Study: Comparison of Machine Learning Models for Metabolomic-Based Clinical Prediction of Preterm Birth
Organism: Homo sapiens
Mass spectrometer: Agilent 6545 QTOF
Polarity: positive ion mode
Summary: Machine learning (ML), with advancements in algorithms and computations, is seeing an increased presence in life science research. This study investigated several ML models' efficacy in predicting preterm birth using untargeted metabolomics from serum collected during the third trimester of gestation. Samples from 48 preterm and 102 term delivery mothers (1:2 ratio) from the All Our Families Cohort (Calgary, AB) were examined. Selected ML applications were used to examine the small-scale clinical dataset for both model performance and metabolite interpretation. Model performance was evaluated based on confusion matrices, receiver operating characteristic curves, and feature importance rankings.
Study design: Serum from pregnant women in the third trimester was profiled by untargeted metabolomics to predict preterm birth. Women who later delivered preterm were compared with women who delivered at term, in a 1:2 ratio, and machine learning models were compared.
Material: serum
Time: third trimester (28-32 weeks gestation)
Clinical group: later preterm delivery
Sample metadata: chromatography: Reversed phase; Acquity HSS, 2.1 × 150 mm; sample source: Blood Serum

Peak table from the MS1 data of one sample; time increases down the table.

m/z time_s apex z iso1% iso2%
527.818 292 8.5e2 - - -
619.253 292 6.4e2 - - -
276.159 292 6.2e2 - - -
951.552 292 6.2e2 1 45 -
837.484 292 6.0e2 - - -
352.164 293 2.6e3 1 23 -
372.225 293 1.3e3 1 20 -
997.580 293 9.7e2 2 72 -
271.060 293 8.4e2 - - -
200.059 293 7.1e2 - - -
592.317 293 9.7e2 - - -
140.107 293 1.8e3 - - -
153.055 293 1.5e3 - - -
649.877 293 1.4e3 - - -
162.089 293 1.1e3 - - -
638.885 293 7.5e2 - - -
865.506 293 7.0e2 - - -
902.524 293 5.9e2 - - -
704.417 293 5.8e2 - - -
946.562 294 5.9e2 - - -
594.344 294 1.5e3 2 67 -
281.186 294 9.0e2 - - -
997.078 294 7.9e2 1 89 -
322.145 294 7.2e2 - - -
315.135 294 6.5e2 - - -
516.827 294 1.0e3 1 29 -
233.079 295 2.9e3 1 14 -
649.300 295 2.1e3 1 24 -
899.534 295 1.4e3 - - -
483.290 295 1.3e3 1 24 -
336.145 295 1.1e3 - - -
167.107 295 9.6e2 - - -
333.138 295 9.1e2 - - -
605.336 295 6.1e2 - - -
844.491 295 5.8e2 - - -
182.088 295 6.4e2 - - -
221.079 295 1.5e3 - - -
199.094 296 2.5e3 - - -
335.222 296 1.1e3 - - -
636.372 296 8.4e2 1 43 -
